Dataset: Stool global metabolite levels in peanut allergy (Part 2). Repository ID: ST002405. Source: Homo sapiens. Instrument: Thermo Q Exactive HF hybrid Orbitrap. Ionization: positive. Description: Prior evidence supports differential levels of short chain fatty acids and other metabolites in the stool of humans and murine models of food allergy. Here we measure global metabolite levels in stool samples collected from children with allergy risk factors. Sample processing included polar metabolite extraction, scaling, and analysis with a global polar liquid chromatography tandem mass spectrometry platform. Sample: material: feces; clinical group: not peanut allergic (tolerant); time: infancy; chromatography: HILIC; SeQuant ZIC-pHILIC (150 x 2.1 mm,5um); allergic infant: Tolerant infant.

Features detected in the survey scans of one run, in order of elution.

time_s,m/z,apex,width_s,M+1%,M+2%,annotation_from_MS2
941,131.1450,7.3e6,11,8,-,
942,206.1514,2.4e6,25,25,-,
944,131.0912,8.2e6,11,-,-,
944,72.0815,6.2e6,12,-,-,
945,114.0917,2.3e8,33,-,-,
946,131.1180,1.6e9,34,8,-,N-acetylputrescine; C6H14N2O [M+H]+
946,104.1074,6.5e7,25,2,-,
946,261.2289,2.3e6,16,12,-,
946,130.7618,1.4e6,14,39,-,
946,131.4754,1.3e6,11,-,-,
948,131.1328,1.5e6,25,-,-,
949,115.0950,1.3e7,25,1,-,
949,261.2270,1.8e6,24,17,-,
949,114.0700,1.3e6,13,-,-,
949,131.1721,1.2e6,30,-,-,
951,72.0815,6.4e6,13,4,-,
952,74.0971,2.3e6,16,-,-,
952,206.1525,1.9e6,14,-,-,
952,114.1136,1.1e6,25,-,-,
952,153.1000,1.1e6,10,-,-,
953,131.0634,1.0e6,25,-,-,
955,132.1153,1.0e7,31,5,-,
955,131.1451,7.1e6,13,-,-,
957,74.0971,2.5e6,14,-,-,
962,131.1457,4.4e6,5,-,-,
962,131.0917,3.2e6,5,14,-,
965,159.1494,1.5e6,20,-,-,
970,131.1459,1.8e6,6,-,-,
970,131.0915,1.7e6,8,-,-,
973,161.1286,5.7e6,23,3,-,C7H17N2O2+
974,175.1444,2.6e6,17,6,-,C8H19N2O2+
975,131.1446,1.0e6,6,-,-,
979,159.1494,3.9e6,57,3,-,
979,86.0971,1.5e6,51,-,-,
979,131.1458,9.8e5,8,-,-,
984,203.1504,1.9e7,22,-,-,
984,265.1117,7.7e6,36,3,1,Thiamine; C12H17N4OS [M]+
989,232.1657,8.2e6,18,3,-,
1001,132.1022,1.3e6,52,-,-,
1002,205.1549,3.4e6,19,2,-,
1002,123.0407,1.9e6,68,-,-,
1002,135.1017,1.4e6,80,-,-,
1002,118.0867,9.5e5,46,-,-,
1006,187.1555,4.1e6,29,3,-,C8H19N4O+
1010,152.1274,4.5e6,7,-,-,
1013,139.0180,1.8e6,69,-,-,
1013,117.1026,1.4e6,19,-,-,
1013,298.1872,1.3e6,11,7,-,
1013,180.0869,9.9e5,38,-,-,
1015,80.0502,4.9e6,102,3,-,
1015,152.0919,2.6e6,19,-,-,
1015,128.9538,1.1e6,63,-,-,
1020,182.1024,1.4e7,34,-,-,
1020,212.0952,8.5e6,65,2,-,
1020,298.1870,1.0e6,11,-,-,
1023,151.6257,6.6e7,22,18,-,
1025,161.1287,9.9e5,19,5,-,
1026,164.1282,1.5e7,27,4,-,
1035,189.1599,2.2e6,17,6,-,Nepsilon;nepsilon;nepsilon-trimethyllysine; C9H20N2O2 [M+H]+
1036,254.0875,1.7e6,13,-,-,
1036,254.2326,1.3e6,6,-,-,
1040,179.1286,1.3e6,20,-,-,
1040,186.1240,9.6e5,20,-,-,
1045,195.1130,2.6e6,41,-,-,C10H15N2O2+
1049,255.1604,3.7e6,25,-,-,
1053,254.1612,7.3e8,50,13,-,
1053,133.0973,1.4e7,23,-,-,
1053,116.0710,3.0e6,21,4,-,
1057,254.0851,1.1e6,7,-,-,
1059,254.2348,2.7e6,13,12,-,
1061,254.0863,2.5e6,10,12,-,
1067,254.2355,2.2e6,15,-,-,
1072,255.1605,3.2e6,20,-,-,
1083,173.1398,8.9e7,32,7,-,
1087,117.1026,3.0e7,27,3,-,
1087,80.0502,6.1e6,451,-,-,
1088,100.0762,1.3e7,26,3,-,
1089,319.1603,1.8e6,24,11,-,C12H23N4O6+
1094,161.1286,3.4e6,17,4,-,
1094,90.0919,1.5e6,21,-,-,
1096,319.1615,2.2e6,14,7,-,C12H23N4O6+
1098,159.1494,3.6e6,5,3,-,
1108,175.1443,2.6e8,25,10,-,
1110,158.1177,1.2e7,24,5,-,
1111,112.1125,2.6e6,19,3,-,
1111,349.2795,9.2e5,19,14,-,
1112,349.2816,1.3e6,14,10,-,
1112,176.1416,1.2e6,22,12,-,
1113,197.1262,6.8e6,27,3,-,
1115,86.0971,9.9e6,61,-,-,
1115,175.1025,1.1e6,18,-,-,
1121,270.1560,7.6e6,49,4,-,
1136,72.0816,4.7e6,32,-,-,
1137,128.9539,1.0e6,18,-,-,
1146,123.0556,2.4e6,29,2,-,
1148,255.0975,9.2e6,34,5,-,
1158,147.1129,7.3e7,25,7,-,
1158,130.0865,1.1e7,25,4,-,
1158,191.1028,1.5e6,21,3,-,
1159,169.0949,3.3e6,25,2,-,
